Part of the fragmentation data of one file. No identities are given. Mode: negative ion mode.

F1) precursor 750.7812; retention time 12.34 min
strong [above 20% of base peak]: 96.970; 176.936; 194.947; 318.877; 402.815; 420.826; 438.836; 456.847 | medium [5-20%]: 216.929; 336.888

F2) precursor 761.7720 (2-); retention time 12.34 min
strong [above 20% of base peak]: 176.936; 194.946; 216.929; 740.732; 838.705 | medium [5-20%]: 176.904; 192.999; 288.032; 636.670; 722.711

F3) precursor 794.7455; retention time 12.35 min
strong [above 20% of base peak]: 78.959; 96.970; 176.937; 216.929; 464.790; 526.745; 544.753; 562.761; 599.161; 615.467

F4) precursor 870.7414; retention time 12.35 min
strong [above 20% of base peak]: 96.970; 194.947; 424.797; 442.808; 460.821; 478.829; 558.798; 576.808; 809.907; 813.387

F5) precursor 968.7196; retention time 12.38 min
strong [above 20% of base peak]: 96.970; 176.937; 194.946; 263.263; 401.232; 460.819; 486.043; 576.804; 750.331

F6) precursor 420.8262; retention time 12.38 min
strong [above 20% of base peak]: 65.885; 80.965; 116.905; 183.918; 268.222

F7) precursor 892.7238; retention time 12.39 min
strong [above 20% of base peak]: 96.969; 176.936; 384.686; 526.746; 543.009; 544.753; 545.374; 580.778; 598.785; 677.414

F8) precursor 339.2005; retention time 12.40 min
strong [above 20% of base peak]: 339.200 | weak [below 5%]: 78.959; 88.943; 96.100; 96.970; 165.995; 198.171; 218.930

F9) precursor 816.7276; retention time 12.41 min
strong [above 20% of base peak]: 60.074; 93.128; 96.970; 175.984; 216.928; 259.158; 404.445; 541.712; 548.729; 566.743

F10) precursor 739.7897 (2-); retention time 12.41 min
strong [above 20% of base peak]: 194.947; 598.790; 696.768 | medium [5-20%]: 117.952; 176.937; 216.930; 320.694; 379.402; 478.826; 545.425

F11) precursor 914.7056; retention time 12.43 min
strong [above 20% of base peak]: 78.958; 96.970; 122.884; 240.860; 373.248; 384.790; 468.262; 566.742; 584.751; 620.774

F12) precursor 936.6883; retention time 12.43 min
strong [above 20% of base peak]: 96.970; 183.846; 606.730; 668.693; 755.226; 781.606; 781.740; 857.160

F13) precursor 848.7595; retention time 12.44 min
strong [above 20% of base peak]: 96.970; 194.947; 336.888; 420.824; 438.839; 456.844 | medium [5-20%]: 94.016; 310.227; 430.678; 479.341

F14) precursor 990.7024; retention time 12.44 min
strong [above 20% of base peak]: 96.969; 194.946; 307.752; 569.558; 580.779; 598.789; 844.093 | medium [5-20%]: 289.719

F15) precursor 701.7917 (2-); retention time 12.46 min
strong [above 20% of base peak]: 96.970; 176.936; 194.946; 620.770; 718.747 | medium [5-20%]: 216.929; 584.747; 602.760; 682.724; 1365.552

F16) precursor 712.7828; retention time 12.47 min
strong [above 20% of base peak]: 78.959; 96.970; 176.936; 194.947 | medium [5-20%]: 165.083; 170.188; 171.836; 325.186; 373.011; 374.712

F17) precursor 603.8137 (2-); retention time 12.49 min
strong [above 20% of base peak]: 91.324; 96.970; 176.936; 194.947; 566.738; 718.749 | medium [5-20%]: 198.919; 216.928; 584.755; 841.634

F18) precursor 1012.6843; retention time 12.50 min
strong [above 20% of base peak]: 96.970; 323.353; 566.738; 847.874; 900.661; 918.608

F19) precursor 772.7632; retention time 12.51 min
strong [above 20% of base peak]: 96.970; 176.936; 194.947; 424.797; 442.807; 460.820; 478.830 | medium [5-20%]: 558.794; 576.807; 661.966

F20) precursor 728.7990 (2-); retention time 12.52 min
strong [above 20% of base peak]: 194.947; 318.877; 336.888; 434.864; 576.808 | medium [5-20%]: 176.936; 252.514; 478.826; 674.791; 1271.596

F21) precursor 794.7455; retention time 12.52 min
strong [above 20% of base peak]: 96.970; 176.936; 216.929; 445.428; 464.786; 526.745; 544.755; 562.766 | medium [5-20%]: 187.114; 597.606

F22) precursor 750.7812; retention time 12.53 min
strong [above 20% of base peak]: 96.970; 176.936; 194.946; 216.928; 318.877; 420.827; 438.836; 456.847 | medium [5-20%]: 336.887; 402.814

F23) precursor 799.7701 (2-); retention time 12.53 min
strong [above 20% of base peak]: 176.936; 194.947; 589.468; 718.746; 758.172; 816.727; 1222.480 | medium [5-20%]: 352.770; 515.416; 552.934

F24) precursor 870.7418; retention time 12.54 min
strong [above 20% of base peak]: 96.970; 176.936; 194.946; 315.320; 442.809; 460.818; 478.827; 558.804; 561.163; 576.807

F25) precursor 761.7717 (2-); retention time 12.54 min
strong [above 20% of base peak]: 176.937; 194.947; 686.696; 740.732; 838.707; 1075.786 | medium [5-20%]: 156.077; 456.942; 576.046; 934.053

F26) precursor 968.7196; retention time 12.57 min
strong [above 20% of base peak]: 78.958; 96.970; 176.935; 194.946; 338.362; 339.271; 376.923; 576.807; 824.123 | medium [5-20%]: 90.971

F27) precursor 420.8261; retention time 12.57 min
strong [above 20% of base peak]: 80.965; 124.974; 133.920; 347.668

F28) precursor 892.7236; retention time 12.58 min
strong [above 20% of base peak]: 96.970; 194.947; 318.074; 482.798; 526.748; 544.757; 562.766; 580.781; 598.789; 750.147

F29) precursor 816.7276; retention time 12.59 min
strong [above 20% of base peak]: 87.895; 96.970; 116.848; 199.907; 232.732; 258.061; 521.484; 566.734; 602.752

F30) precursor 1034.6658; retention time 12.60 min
strong [above 20% of base peak]: 125.120; 143.793; 332.426; 822.715

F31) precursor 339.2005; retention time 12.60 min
strong [above 20% of base peak]: 339.200 | medium [5-20%]: 96.970 | weak [below 5%]: 192.910; 200.923

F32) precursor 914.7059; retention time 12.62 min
strong [above 20% of base peak]: 96.970; 176.936; 190.913; 194.948; 408.996; 566.734; 586.236; 602.758; 636.033

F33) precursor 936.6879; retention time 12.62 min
strong [above 20% of base peak]: 66.903; 96.970; 154.999; 650.677; 668.690

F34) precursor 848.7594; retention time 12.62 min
strong [above 20% of base peak]: 96.969; 194.947; 420.825; 456.849 | medium [5-20%]: 176.936; 212.116; 373.434; 438.836; 441.148; 789.437

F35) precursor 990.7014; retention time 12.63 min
strong [above 20% of base peak]: 96.970; 194.947; 247.147; 454.883; 523.380; 544.755; 562.767; 598.786; 740.196; 767.436

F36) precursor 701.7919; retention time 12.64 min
strong [above 20% of base peak]: 96.970; 176.937; 194.947 | medium [5-20%]: 81.913; 266.072; 452.986

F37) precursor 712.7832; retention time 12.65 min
strong [above 20% of base peak]: 96.970; 176.937; 194.946 | medium [5-20%]: 61.076; 206.021; 339.945; 542.090; 683.476

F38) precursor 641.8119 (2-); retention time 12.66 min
strong [above 20% of base peak]: 96.970; 176.936; 194.947; 544.754; 562.764; 580.777; 598.787; 696.762 | medium [5-20%]: 216.930; 576.808

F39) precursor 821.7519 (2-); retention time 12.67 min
strong [above 20% of base peak]: 176.936; 194.947; 216.928; 377.440; 608.067; 631.836; 645.134; 726.702; 860.687; 958.665

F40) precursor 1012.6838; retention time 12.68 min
strong [above 20% of base peak]: 96.970; 100.008; 209.785; 220.885; 326.740; 406.987; 700.735; 718.748

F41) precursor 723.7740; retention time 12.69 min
strong [above 20% of base peak]: 96.970; 176.936; 194.947 | medium [5-20%]: 52.918; 78.959; 105.895; 150.072; 196.199

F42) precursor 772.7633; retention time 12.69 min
strong [above 20% of base peak]: 96.970; 194.946; 424.796; 442.807; 460.819; 478.830 | medium [5-20%]: 176.936; 216.927; 522.769; 576.805

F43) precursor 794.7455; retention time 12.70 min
strong [above 20% of base peak]: 96.969; 176.936; 427.718; 464.784; 482.798; 526.744; 544.752; 562.771; 580.776; 598.781

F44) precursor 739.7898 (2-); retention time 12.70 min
strong [above 20% of base peak]: 176.936; 194.947; 580.779; 598.787; 696.762 | medium [5-20%]: 209.976; 260.408; 533.083; 721.495; 883.856

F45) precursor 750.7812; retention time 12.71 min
strong [above 20% of base peak]: 96.970; 176.936; 194.946; 216.928; 420.825; 438.837; 456.848 | medium [5-20%]: 198.918; 318.877; 402.812

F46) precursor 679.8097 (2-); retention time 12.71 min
strong [above 20% of base peak]: 176.936; 194.947; 478.828; 576.802 | medium [5-20%]: 96.970; 183.079; 322.596; 460.824; 525.050; 786.772

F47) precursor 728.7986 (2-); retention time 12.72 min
strong [above 20% of base peak]: 194.947; 336.888; 434.864; 576.809 | medium [5-20%]: 156.201; 176.937; 216.929; 318.878; 1349.660; 1369.204

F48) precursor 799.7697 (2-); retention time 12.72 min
strong [above 20% of base peak]: 176.935; 194.946; 718.743; 816.726; 921.879; 1508.900; 1551.503 | medium [5-20%]: 498.036; 628.088; 836.745

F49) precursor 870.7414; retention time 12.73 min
strong [above 20% of base peak]: 96.970; 176.936; 194.947; 442.807; 460.814; 478.829; 576.806 | medium [5-20%]: 198.918; 531.731; 651.327

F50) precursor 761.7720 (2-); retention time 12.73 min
strong [above 20% of base peak]: 176.936; 194.947; 686.698; 704.706; 722.712; 740.731; 838.707 | medium [5-20%]: 132.440; 144.016; 396.451

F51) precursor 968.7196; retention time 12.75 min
strong [above 20% of base peak]: 96.970; 176.936; 194.947; 460.818; 505.955; 576.806; 822.938; 884.913 | medium [5-20%]: 319.327; 442.807

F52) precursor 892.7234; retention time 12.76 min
strong [above 20% of base peak]: 96.970; 176.935; 198.918; 542.465; 544.756; 562.766; 580.777; 598.786 | medium [5-20%]: 194.945; 526.743

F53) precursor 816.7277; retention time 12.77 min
strong [above 20% of base peak]: 79.084; 88.883; 96.970; 130.931; 180.825; 197.018; 457.324; 485.343; 602.759; 623.012

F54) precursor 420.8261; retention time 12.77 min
strong [above 20% of base peak]: 80.965; 227.037 | medium [5-20%]: 55.005; 78.959

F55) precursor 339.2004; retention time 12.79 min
strong [above 20% of base peak]: 339.200 | medium [5-20%]: 96.970 | weak [below 5%]: 73.028; 77.097; 191.878; 263.748

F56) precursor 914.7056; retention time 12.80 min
strong [above 20% of base peak]: 96.970; 216.930; 278.778; 412.717; 490.547; 566.739; 584.750

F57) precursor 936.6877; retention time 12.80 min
strong [above 20% of base peak]: 96.969; 124.062; 260.783; 519.798; 541.747

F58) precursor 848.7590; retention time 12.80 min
strong [above 20% of base peak]: 96.970; 176.936; 194.946; 438.837; 456.848 | medium [5-20%]: 119.986; 122.058; 176.964; 420.822; 438.026

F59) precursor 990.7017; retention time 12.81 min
strong [above 20% of base peak]: 74.963; 96.970; 143.887; 176.937; 257.812; 544.758; 580.780; 598.787; 788.557

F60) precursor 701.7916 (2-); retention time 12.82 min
strong [above 20% of base peak]: 96.970; 176.936; 194.946; 584.748; 602.763; 718.749 | medium [5-20%]: 216.929; 620.768; 646.708; 1209.320

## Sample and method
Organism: Homo sapiens
Instrument: Thermo Q Exactive Orbitrap
Preparation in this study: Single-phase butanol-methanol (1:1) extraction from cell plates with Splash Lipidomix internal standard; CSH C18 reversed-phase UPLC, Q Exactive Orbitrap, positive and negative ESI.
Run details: method: negative polarity, reversed-phase C18; material: LNCaP AI cells; strain: LNCaP AI; extract: butanol-methanol (1:1); chromatography: Reversed phase; Acquity CSH C18 (100 x 2.1mm, 1.7um)
Title: THEM6-mediated lipid remodelling sustains stress resistance in cancer
